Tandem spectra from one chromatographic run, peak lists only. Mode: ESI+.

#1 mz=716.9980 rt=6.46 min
1) [133.083,1]
2) [249.140,1]
3) [336.156,1]
4) [353.164,1]
5) [376.230,1]
6) [387.125,1]
7) [387.236,1]
8) [388.276,1]
9) [401.102,1]
10) [436.168,1]
11) [485.386,1]
12) [541.407,1]
13) [549.841,1]
14) [583.232,1]
15) [619.979,1]
16) [628.273,1]
17) [630.744,1]
18) [656.881,1]
19) [675.526,1]
20) [688.399,1]
21) [699.337,1]
22) [699.373,1]
23) [700.169,1]
24) [709.026,1]
25) [709.375,1]
26) [717.007,100]

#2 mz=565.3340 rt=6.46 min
1) [89.061,32]
2) [134.052,31]
3) [153.056,29]
4) [160.042,35]
5) [173.090,61]
6) [187.137,26]
7) [206.156,32]
8) [272.132,32]
9) [295.120,70]
10) [299.079,60]
11) [309.182,26]
12) [317.199,38]
13) [325.177,38]
14) [383.817,28]
15) [393.282,29]
16) [402.219,35]
17) [453.879,100]
18) [455.664,38]
19) [460.772,28]
20) [462.567,32]
21) [463.366,31]
22) [466.241,29]
23) [467.208,27]
24) [468.349,50]
25) [468.899,26]
26) [474.262,26]
27) [520.177,34]
28) [524.259,41]
29) [525.312,36]
30) [530.318,37]
31) [532.611,59]
32) [533.908,72]
33) [548.260,31]
34) [548.332,45]
35) [556.818,26]

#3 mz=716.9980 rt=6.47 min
1) [89.068,2]
2) [126.100,1]
3) [147.049,1]
4) [177.120,1]
5) [250.086,1]
6) [355.102,1]
7) [365.198,1]
8) [371.262,1]
9) [387.107,1]
10) [391.236,1]
11) [417.244,1]
12) [479.348,1]
13) [485.994,1]
14) [498.157,1]
15) [523.794,1]
16) [531.690,1]
17) [574.174,1]
18) [584.206,1]
19) [601.712,1]
20) [609.348,1]
21) [621.877,1]
22) [626.240,1]
23) [626.298,1]
24) [628.987,1]
25) [637.121,1]
26) [665.159,1]
27) [667.920,1]
28) [688.296,1]
29) [699.159,1]
30) [709.008,1]
31) [717.008,100]

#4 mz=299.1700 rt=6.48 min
1) [83.086,3]
2) [95.089,3]
3) [117.073,3]
4) [155.046,4]
5) [158.108,2]
6) [161.139,2]
7) [167.081,2]
8) [169.099,3]
9) [171.084,6]
10) [179.017,4]
11) [182.109,3]
12) [184.120,4]
13) [189.101,3]
14) [193.106,6]
15) [196.091,7]
16) [197.098,6]
17) [197.135,6]
18) [199.115,2]
19) [203.108,4]
20) [207.120,2]
21) [209.100,3]
22) [210.106,5]
23) [210.134,3]
24) [211.077,2]
25) [211.113,100]
26) [212.110,7]
27) [212.121,6]
28) [213.085,2]
29) [213.129,8]
30) [215.107,3]
31) [223.118,4]
32) [225.125,26]
33) [229.127,9]
34) [243.143,2]
35) [251.150,2]
36) [281.181,2]

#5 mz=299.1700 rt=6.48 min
1) [93.071,3]
2) [116.035,3]
3) [128.071,5]
4) [143.092,3]
5) [155.083,4]
6) [157.099,3]
7) [159.089,3]
8) [165.983,3]
9) [167.944,4]
10) [173.103,6]
11) [183.115,3]
12) [184.091,4]
13) [186.072,5]
14) [187.115,5]
15) [193.107,6]
16) [196.092,4]
17) [197.096,5]
18) [197.148,4]
19) [199.116,9]
20) [200.076,7]
21) [205.083,3]
22) [210.112,4]
23) [211.075,7]
24) [211.114,100]
25) [212.116,19]
26) [213.089,4]
27) [213.128,8]
28) [214.135,3]
29) [218.086,3]
30) [223.116,5]
31) [225.127,30]
32) [229.126,4]
33) [239.111,4]
34) [259.128,3]
35) [281.192,5]
36) [282.165,4]

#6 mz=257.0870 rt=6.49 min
1) [91.057,100]
2) [93.073,10]
3) [105.029,12]
4) [105.035,14]
5) [105.040,16]
6) [105.073,23]
7) [111.081,17]
8) [115.054,12]
9) [117.069,14]
10) [117.074,12]
11) [128.058,14]
12) [128.067,9]
13) [129.068,16]
14) [129.077,9]
15) [131.088,30]
16) [141.070,35]
17) [142.078,20]
18) [143.086,21]
19) [145.059,10]
20) [153.069,17]
21) [155.088,96]
22) [157.097,8]
23) [160.118,8]
24) [168.091,17]
25) [168.104,15]
26) [169.097,16]
27) [181.065,10]
28) [182.074,13]
29) [183.118,24]
30) [193.103,10]
31) [201.134,15]
32) [211.073,10]
33) [215.029,9]
34) [227.064,9]
35) [229.119,8]
36) [239.064,9]

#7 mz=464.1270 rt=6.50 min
1) [72.086,28]
2) [96.089,63]
3) [114.087,91]
4) [114.097,100]
5) [115.098,32]
6) [148.119,36]
7) [150.083,44]
8) [155.134,33]
9) [161.138,32]
10) [185.919,26]
11) [196.180,66]
12) [196.187,26]
13) [213.191,29]
14) [213.200,30]
15) [217.159,36]
16) [259.147,25]
17) [259.181,56]
18) [264.178,33]
19) [280.219,40]
20) [284.235,46]
21) [294.226,36]
22) [307.227,28]
23) [316.232,30]
24) [322.253,52]
25) [326.263,26]
26) [326.288,40]
27) [346.153,30]
28) [347.680,26]
29) [364.201,55]
30) [379.324,28]
31) [409.184,44]
32) [418.344,26]
33) [419.342,36]
34) [422.824,50]
35) [438.393,45]
36) [444.855,32]

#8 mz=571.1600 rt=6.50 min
1) [80.950,40]
2) [96.077,36]
3) [145.104,41]
4) [189.058,62]
5) [206.127,56]
6) [230.050,34]
7) [235.143,57]
8) [237.127,35]
9) [266.219,63]
10) [267.088,46]
11) [267.724,98]
12) [297.191,59]
13) [308.695,45]
14) [356.090,43]
15) [361.308,33]
16) [373.749,49]
17) [384.212,30]
18) [395.330,34]
19) [413.123,43]
20) [414.128,55]
21) [421.223,34]
22) [429.253,35]
23) [454.128,35]
24) [466.727,31]
25) [470.302,35]
26) [476.845,55]
27) [486.775,100]
28) [491.892,37]
29) [506.870,38]
30) [531.282,31]
31) [534.186,36]
32) [534.345,64]
33) [536.304,39]
34) [546.709,82]
35) [553.288,80]

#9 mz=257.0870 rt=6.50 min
1) [91.055,100]
2) [103.055,16]
3) [105.035,34]
4) [105.070,32]
5) [105.077,29]
6) [111.080,37]
7) [115.055,21]
8) [117.070,36]
9) [127.062,12]
10) [128.062,35]
11) [129.071,67]
12) [131.088,36]
13) [133.060,13]
14) [141.067,31]
15) [141.074,35]
16) [142.077,22]
17) [143.085,14]
18) [144.101,13]
19) [145.064,15]
20) [153.070,17]
21) [154.078,13]
22) [155.086,99]
23) [155.097,28]
24) [156.088,19]
25) [159.084,25]
26) [165.070,18]
27) [168.091,19]
28) [171.088,29]
29) [178.074,12]
30) [183.080,13]
31) [183.120,35]
32) [193.103,18]
33) [211.078,16]
34) [211.114,22]
35) [239.070,16]
36) [240.275,20]

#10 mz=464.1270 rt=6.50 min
1) [100.113,100]
2) [111.051,55]
3) [114.091,80]
4) [148.127,45]
5) [166.087,47]
6) [172.142,55]
7) [196.169,89]
8) [197.167,45]
9) [209.162,51]
10) [211.123,47]
11) [220.183,97]
12) [254.209,76]
13) [263.135,59]
14) [266.241,84]
15) [268.713,70]
16) [277.225,49]
17) [280.230,47]
18) [287.222,49]
19) [296.207,45]
20) [300.268,74]
21) [305.271,55]
22) [323.791,57]
23) [324.258,74]
24) [333.281,45]
25) [336.130,47]
26) [338.277,50]
27) [341.237,43]
28) [358.207,56]
29) [375.352,44]
30) [376.218,64]
31) [378.304,44]
32) [382.788,55]
33) [387.337,97]
34) [394.823,85]
35) [433.286,58]
36) [447.273,95]

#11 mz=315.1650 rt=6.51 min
1) [211.112,100]
2) [212.117,11]
3) [213.127,2]
4) [229.120,4]
5) [235.113,4]
6) [236.122,4]
7) [249.132,4]
8) [250.136,8]
9) [264.154,6]
10) [279.176,8]
11) [297.185,4]

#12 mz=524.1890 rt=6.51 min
1) [114.091,24]
2) [188.081,20]
3) [210.151,6]
4) [210.162,8]
5) [211.154,7]
6) [232.070,42]
7) [233.076,7]
8) [237.199,6]
9) [246.085,6]
10) [247.067,13]
11) [261.086,76]
12) [262.089,7]
13) [262.232,11]
14) [265.246,10]
15) [266.208,8]
16) [279.216,7]
17) [286.117,100]
18) [287.117,6]
19) [287.129,7]
20) [296.244,7]
21) [297.184,6]
22) [302.230,7]
23) [304.765,14]
24) [315.130,17]
25) [341.247,21]
26) [345.702,7]
27) [352.788,16]
28) [361.302,7]
29) [378.310,7]
30) [406.445,7]
31) [415.323,6]
32) [416.319,11]
33) [445.211,6]
34) [453.356,6]
35) [495.770,7]
36) [506.357,9]

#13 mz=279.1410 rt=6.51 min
1) [123.116,3]
2) [173.056,4]
3) [201.048,100]
4) [202.052,7]
5) [211.115,2]
6) [221.098,3]
7) [222.103,5]
8) [223.114,3]
9) [235.113,22]
10) [236.121,10]
11) [237.124,5]
12) [237.135,4]
13) [249.127,7]
14) [250.136,14]
15) [250.147,4]
16) [251.139,2]
17) [264.152,15]
18) [265.159,5]

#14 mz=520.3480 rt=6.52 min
1) [110.111,81]
2) [114.091,52]
3) [121.068,50]
4) [135.089,70]
5) [149.023,54]
6) [207.059,100]
7) [207.069,93]
8) [209.143,52]
9) [214.189,45]
10) [216.161,46]
11) [240.203,60]
12) [242.138,41]
13) [245.119,68]
14) [267.126,47]
15) [285.119,58]
16) [292.137,89]
17) [315.106,45]
18) [322.240,50]
19) [323.232,57]
20) [324.756,72]
21) [327.207,54]
22) [329.035,47]
23) [361.170,52]
24) [374.179,81]
25) [387.172,57]
26) [399.318,73]
27) [407.218,54]
28) [422.206,56]
29) [434.272,57]
30) [434.857,46]
31) [438.179,58]
32) [438.253,72]
33) [449.942,42]
34) [458.802,56]
35) [463.279,49]
36) [503.225,45]

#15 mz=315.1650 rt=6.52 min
1) [196.093,2]
2) [211.112,100]
3) [212.116,12]
4) [213.129,5]
5) [223.114,2]
6) [225.129,2]
7) [229.128,3]
8) [235.114,4]
9) [236.120,5]
10) [237.132,5]
11) [250.136,7]
12) [264.154,8]
13) [279.167,3]
14) [279.181,10]
15) [280.179,3]
16) [297.188,10]

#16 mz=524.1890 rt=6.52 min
1) [100.114,20]
2) [114.088,31]
3) [114.098,96]
4) [130.056,13]
5) [156.150,16]
6) [207.118,16]
7) [210.149,16]
8) [228.167,16]
9) [232.074,88]
10) [233.074,13]
11) [247.074,24]
12) [261.082,35]
13) [261.096,31]
14) [286.117,100]
15) [287.114,13]
16) [296.242,20]
17) [298.066,23]
18) [299.232,14]
19) [300.240,17]
20) [309.273,20]
21) [315.134,14]
22) [322.242,19]
23) [324.761,16]
24) [326.290,22]
25) [331.758,12]
26) [352.784,21]
27) [354.235,13]
28) [354.670,16]
29) [362.210,17]
30) [367.787,17]
31) [375.287,12]
32) [396.835,13]
33) [423.298,13]
34) [449.286,22]
35) [471.355,21]
36) [491.393,16]

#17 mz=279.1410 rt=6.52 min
1) [173.053,3]
2) [201.047,100]
3) [202.049,11]
4) [221.097,5]
5) [223.115,4]
6) [235.110,8]
7) [235.122,3]
8) [236.121,12]
9) [237.126,4]
10) [249.127,8]
11) [250.132,6]
12) [250.146,5]
13) [251.142,5]
14) [264.149,8]
15) [264.166,2]
16) [265.156,2]

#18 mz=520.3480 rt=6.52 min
1) [98.099,57]
2) [101.065,37]
3) [111.043,36]
4) [114.094,92]
5) [114.101,60]
6) [137.100,53]
7) [140.110,55]
8) [150.032,39]
9) [207.067,38]
10) [210.154,59]
11) [213.089,39]
12) [213.201,47]
13) [220.137,43]
14) [266.217,42]
15) [271.088,49]
16) [273.218,88]
17) [278.192,39]
18) [279.190,42]
19) [325.755,45]
20) [343.174,38]
21) [361.293,42]
22) [361.753,38]
23) [373.169,67]
24) [385.300,65]
25) [387.275,42]
26) [387.440,35]
27) [414.202,46]
28) [441.299,76]
29) [458.327,79]
30) [460.813,100]
31) [473.338,39]
32) [503.249,47]
33) [503.298,40]
34) [507.320,44]

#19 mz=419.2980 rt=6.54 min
1) [100.112,12]
2) [111.046,13]
3) [114.091,100]
4) [114.096,44]
5) [115.076,12]
6) [115.100,19]
7) [127.042,7]
8) [129.053,9]
9) [135.088,7]
10) [135.140,9]
11) [147.122,9]
12) [149.022,39]
13) [155.129,8]
14) [166.125,18]
15) [169.097,8]
16) [170.156,10]
17) [185.179,11]
18) [189.056,21]
19) [197.121,7]
20) [198.148,11]
21) [201.109,13]
22) [207.066,35]
23) [220.191,14]
24) [229.044,7]
25) [247.092,13]
26) [247.099,8]
27) [249.111,11]
28) [266.209,11]
29) [269.104,8]
30) [276.148,9]
31) [277.080,17]
32) [279.237,13]
33) [338.242,7]
34) [378.303,8]
35) [396.328,13]
36) [419.298,13]

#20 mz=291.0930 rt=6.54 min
1) [77.043,2]
2) [105.034,100]
3) [106.036,2]
4) [106.042,3]
5) [111.044,3]
6) [117.069,3]
7) [145.066,4]
8) [161.097,2]
9) [173.058,19]
10) [173.069,13]
11) [174.068,5]
12) [185.096,3]
13) [203.108,4]

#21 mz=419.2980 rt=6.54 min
1) [98.102,7]
2) [100.114,6]
3) [114.092,100]
4) [115.096,11]
5) [149.024,32]
6) [155.129,6]
7) [157.056,7]
8) [166.124,11]
9) [184.167,5]
10) [189.055,26]
11) [194.164,6]
12) [196.162,7]
13) [199.196,7]
14) [207.067,55]
15) [209.163,8]
16) [210.148,7]
17) [227.166,6]
18) [228.158,19]
19) [228.172,19]
20) [247.097,7]
21) [247.106,28]
22) [249.189,10]
23) [256.739,6]
24) [277.064,13]
25) [277.075,18]
26) [278.219,6]
27) [295.830,7]
28) [302.120,6]
29) [314.285,11]
30) [322.253,5]
31) [327.287,11]
32) [335.125,6]
33) [369.661,6]
34) [379.313,9]
35) [397.309,17]
36) [401.230,11]

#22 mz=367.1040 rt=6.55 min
1) [100.112,12]
2) [117.138,3]
3) [121.104,3]
4) [135.114,3]
5) [150.109,3]
6) [159.049,3]
7) [166.166,4]
8) [168.081,5]
9) [175.112,5]
10) [179.110,3]
11) [181.163,4]
12) [182.192,100]
13) [195.064,72]
14) [196.072,7]
15) [196.173,5]
16) [197.120,5]
17) [208.066,5]
18) [221.082,4]
19) [227.178,6]
20) [229.760,4]
21) [237.120,4]
22) [262.206,4]
23) [263.862,4]
24) [268.240,6]
25) [280.115,6]
26) [281.101,71]
27) [282.100,3]
28) [284.149,5]
29) [285.213,5]
30) [294.124,4]
31) [310.268,5]
32) [310.283,9]
33) [324.153,4]
34) [324.284,3]
35) [330.242,3]
36) [349.158,4]

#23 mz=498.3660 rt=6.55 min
1) [87.048,8]
2) [100.118,10]
3) [114.091,20]
4) [115.088,9]
5) [115.097,6]
6) [166.124,11]
7) [183.068,7]
8) [184.166,12]
9) [196.171,20]
10) [196.184,8]
11) [201.201,9]
12) [203.145,6]
13) [207.066,9]
14) [213.198,13]
15) [214.181,7]
16) [265.170,8]
17) [266.219,6]
18) [279.214,7]
19) [283.245,6]
20) [284.235,9]
21) [296.269,16]
22) [296.752,9]
23) [297.255,100]
24) [298.248,8]
25) [298.269,24]
26) [314.280,23]
27) [367.295,7]
28) [378.312,13]
29) [379.303,11]
30) [396.330,32]
31) [397.308,72]
32) [397.342,7]
33) [398.315,22]
34) [414.322,8]
35) [414.334,19]
36) [480.385,13]

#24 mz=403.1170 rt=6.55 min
1) [95.097,15]
2) [112.109,16]
3) [114.094,50]
4) [114.102,15]
5) [123.125,26]
6) [149.026,29]
7) [182.109,25]
8) [199.081,18]
9) [202.068,17]
10) [205.134,15]
11) [207.065,100]
12) [207.078,24]
13) [209.134,15]
14) [211.172,50]
15) [212.171,38]
16) [223.119,22]
17) [229.049,39]
18) [229.062,19]
19) [237.109,18]
20) [237.119,15]
21) [238.140,18]
22) [254.167,30]
23) [255.093,18]
24) [275.112,25]
25) [285.146,22]
26) [287.119,19]
27) [288.230,16]
28) [310.139,20]
29) [314.187,21]
30) [317.166,16]
31) [322.191,17]
32) [322.234,16]
33) [368.212,29]
34) [387.320,20]
35) [388.221,21]
36) [389.155,28]

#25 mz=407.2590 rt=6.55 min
1) [105.037,26]
2) [107.077,23]
3) [114.087,51]
4) [114.095,51]
5) [131.094,20]
6) [155.010,100]
7) [161.001,33]
8) [161.098,20]
9) [214.222,21]
10) [230.226,23]
11) [231.214,24]
12) [240.211,25]
13) [246.079,47]
14) [246.210,31]
15) [251.130,24]
16) [275.146,32]
17) [281.101,22]
18) [290.193,22]
19) [291.157,21]
20) [301.062,23]
21) [304.697,44]
22) [308.241,55]
23) [322.239,23]
24) [324.236,29]
25) [326.176,76]
26) [330.260,26]
27) [331.257,24]
28) [348.157,41]
29) [349.684,23]
30) [363.244,27]
31) [364.260,52]
32) [367.143,86]
33) [367.160,59]
34) [380.263,23]
35) [389.192,26]
36) [390.098,24]

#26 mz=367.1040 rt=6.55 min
1) [86.098,5]
2) [105.042,5]
3) [112.116,6]
4) [114.099,4]
5) [117.138,3]
6) [144.051,8]
7) [155.116,3]
8) [159.113,5]
9) [173.019,3]
10) [182.191,87]
11) [183.118,3]
12) [184.181,4]
13) [184.952,3]
14) [195.064,100]
15) [196.062,10]
16) [196.077,6]
17) [196.090,9]
18) [196.178,3]
19) [204.981,3]
20) [219.169,3]
21) [228.198,4]
22) [249.159,9]
23) [267.119,3]
24) [267.154,5]
25) [267.172,3]
26) [268.223,5]
27) [281.098,87]
28) [282.100,10]
29) [285.159,5]
30) [286.193,8]
31) [294.149,5]
32) [325.139,8]
33) [326.149,6]
34) [339.156,5]
35) [349.254,6]
36) [350.210,4]

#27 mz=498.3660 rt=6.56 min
1) [89.066,11]
2) [97.068,10]
3) [100.113,16]
4) [114.088,22]
5) [114.097,31]
6) [166.125,19]
7) [184.173,16]
8) [196.164,12]
9) [196.174,26]
10) [210.157,18]
11) [213.197,14]
12) [279.204,11]
13) [296.271,21]
14) [297.218,11]
15) [297.254,100]
16) [297.268,28]
17) [298.252,11]
18) [298.264,19]
19) [313.781,12]
20) [314.276,12]
21) [314.283,25]
22) [314.299,19]
23) [315.279,16]
24) [379.338,11]
25) [396.326,34]
26) [397.300,32]
27) [397.317,34]
28) [398.309,22]
29) [414.334,16]
30) [415.337,13]
31) [458.795,17]
32) [480.392,35]
33) [481.282,11]
34) [481.380,13]
35) [482.191,10]
36) [498.369,19]

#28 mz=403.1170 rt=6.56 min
1) [98.099,26]
2) [100.118,75]
3) [104.108,53]
4) [114.089,29]
5) [114.098,100]
6) [120.088,66]
7) [149.030,83]
8) [153.130,35]
9) [179.065,24]
10) [193.037,24]
11) [196.169,35]
12) [207.066,43]
13) [213.196,26]
14) [213.781,22]
15) [214.210,31]
16) [215.135,23]
17) [223.142,24]
18) [238.097,40]
19) [247.101,30]
20) [263.148,27]
21) [279.216,48]
22) [290.184,55]
23) [296.171,23]
24) [298.188,24]
25) [304.159,38]
26) [317.058,25]
27) [346.146,34]
28) [357.175,22]
29) [359.282,28]
30) [362.742,23]
31) [385.299,27]
32) [392.697,36]
33) [397.308,43]
34) [398.317,25]

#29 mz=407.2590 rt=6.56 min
1) [114.095,62]
2) [123.078,16]
3) [145.097,20]
4) [154.127,16]
5) [196.171,36]
6) [201.092,14]
7) [226.125,44]
8) [232.188,17]
9) [243.078,20]
10) [245.101,21]
11) [245.144,22]
12) [247.124,24]
13) [253.031,22]
14) [265.234,21]
15) [269.717,14]
16) [274.177,15]
17) [278.184,14]
18) [281.154,22]
19) [297.144,27]
20) [299.210,30]
21) [323.238,20]
22) [326.172,44]
23) [340.277,19]
24) [341.230,17]
25) [349.197,21]
26) [362.146,21]
27) [362.275,16]
28) [363.152,23]
29) [364.252,21]
30) [367.152,100]
31) [368.677,17]
32) [371.225,19]
33) [375.285,16]
34) [389.220,81]
35) [389.286,18]
36) [396.300,27]

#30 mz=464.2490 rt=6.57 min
1) [114.090,100]
2) [114.096,87]
3) [120.071,51]
4) [121.108,38]
5) [133.094,63]
6) [166.127,49]
7) [196.175,51]
8) [210.151,67]
9) [210.185,42]
10) [211.112,51]
11) [213.208,57]
12) [228.165,73]
13) [229.184,41]
14) [249.151,47]
15) [250.184,44]
16) [267.106,53]
17) [267.119,47]
18) [268.115,41]
19) [276.831,80]
20) [313.182,42]
21) [320.195,58]
22) [344.144,50]
23) [364.113,74]
24) [364.196,52]
25) [382.116,55]
26) [383.121,42]
27) [383.227,64]
28) [393.295,38]
29) [394.201,43]
30) [407.213,60]
31) [408.225,91]
32) [420.284,67]
33) [424.168,43]
34) [446.329,92]
35) [447.116,49]
36) [447.275,38]

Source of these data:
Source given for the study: cover crops
Preparation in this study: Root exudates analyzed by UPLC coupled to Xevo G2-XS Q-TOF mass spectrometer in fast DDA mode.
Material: root exudate
Title: CoverCrop RootExudates LCMS/MS DDA
